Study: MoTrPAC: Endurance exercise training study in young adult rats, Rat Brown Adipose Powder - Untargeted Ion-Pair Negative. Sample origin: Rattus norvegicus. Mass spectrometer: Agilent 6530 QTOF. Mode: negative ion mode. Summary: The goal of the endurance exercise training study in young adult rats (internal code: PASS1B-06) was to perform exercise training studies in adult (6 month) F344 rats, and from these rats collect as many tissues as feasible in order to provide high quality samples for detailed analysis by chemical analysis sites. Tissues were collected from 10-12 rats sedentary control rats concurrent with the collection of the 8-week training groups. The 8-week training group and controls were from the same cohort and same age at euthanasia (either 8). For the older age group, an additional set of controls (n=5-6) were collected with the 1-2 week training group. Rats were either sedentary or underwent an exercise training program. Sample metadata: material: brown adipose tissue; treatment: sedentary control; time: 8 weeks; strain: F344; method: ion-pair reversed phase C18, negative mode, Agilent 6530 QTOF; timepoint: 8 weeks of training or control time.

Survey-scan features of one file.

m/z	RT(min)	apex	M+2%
399.026	6.63	4.6e3	-
261.041	6.63	4.4e3	-
407.173	6.63	4.3e3	-
307.068	6.63	3.9e3	-
505.140	6.63	3.7e3	-
115.921	6.63	3.6e3	-
263.037	6.63	3.2e3	-
527.070	6.63	3.2e3	-
589.138	6.63	3.1e3	-
567.072	6.63	2.8e3	-
409.168	6.63	2.8e3	-
473.085	6.63	2.6e3	-
507.135	6.63	2.6e3	-
405.044	6.63	2.6e3	-
501.056	6.63	2.5e3	-
383.049	6.63	2.4e3	-
321.017	6.63	2.2e3	-
369.082	6.63	2.2e3	-
342.999	6.63	2.1e3	-
367.089	6.65	4.6e3	-
379.044	6.65	4.3e3	-
225.064	6.65	4.2e3	-
99.926	6.65	4.1e3	-
461.047	6.65	3.9e3	-
301.054	6.65	3.6e3	-
146.983	6.65	3.5e3	-
483.026	6.65	3.0e3	-
474.968	6.65	2.8e3	-
587.006	6.65	2.5e3	-
368.154	6.65	2.4e3	-
131.945	6.65	2.4e3	-
649.072	6.65	2.3e3	-
427.029	6.65	2.1e3	-
325.034	6.65	2.1e3	-
340.995	6.66	7.4e3	-
132.924	6.66	7.2e3	-
398.982	6.66	6.7e3	-
505.001	6.66	6.6e3	-
498.984	6.66	4.9e3	-
305.023	6.66	4.8e3	-
449.092	6.66	4.0e3	-
480.983	6.66	3.9e3	-
516.955	6.66	2.9e3	-
476.956	6.66	2.6e3	-
434.946	6.66	2.5e3	-
382.991	6.66	2.5e3	-
556.962	6.66	2.3e3	-
103.041	6.68	3.3e3	-
457.051	6.68	2.5e3	-
459.041	6.68	2.2e3	-
598.962	6.68	2.2e3	-
432.982	6.70	8.8e3	-
356.995	6.70	8.0e3	-
346.297	6.70	5.1e3	-
397.080	6.70	4.5e3	-
514.985	6.70	4.4e3	-
283.020	6.70	4.1e3	-
390.932	6.70	3.9e3	-
310.925	6.70	2.7e3	-
392.928	6.70	2.3e3	-
390.888	6.70	2.3e3	-
426.025	6.70	2.3e3	-
495.046	6.70	2.1e3	-
274.992	6.71	9.1e3	-
290.965	6.71	7.2e3	-
335.013	6.71	5.9e3	-
580.982	6.71	5.6e3	-
672.941	6.71	4.9e3	-
478.946	6.71	4.8e3	-
437.056	6.71	3.9e3	-
566.956	6.71	3.6e3	-
1044.965	6.71	3.3e3	-
866.939	6.71	2.9e3	-
308.930	6.71	2.7e3	-
496.917	6.71	2.6e3	-
294.936	6.71	2.6e3	-
1060.935	6.71	2.6e3	-
490.969	6.71	2.4e3	-
872.952	6.71	2.4e3	-
700.935	6.71	2.4e3	-
426.967	6.71	2.2e3	-
656.974	6.73	8.1e3	-
328.997	6.73	8.1e3	-
420.923	6.73	6.2e3	-
1038.950	6.73	5.0e3	-
850.970	6.73	4.6e3	-
844.956	6.73	4.4e3	-
650.958	6.73	4.1e3	-
1134.969	6.73	3.8e3	-
768.960	6.73	3.8e3	-
367.006	6.73	3.8e3	-
946.990	6.73	3.5e3	-
819.028	6.73	3.3e3	-
991.044	6.73	3.2e3	-
403.041	6.73	2.5e3	-
1016.969	6.75	7.2e3	-
1022.984	6.75	5.9e3	-
288.943	6.75	5.4e3	-
1130.959	6.75	5.0e3	61
744.967	6.75	4.9e3	-
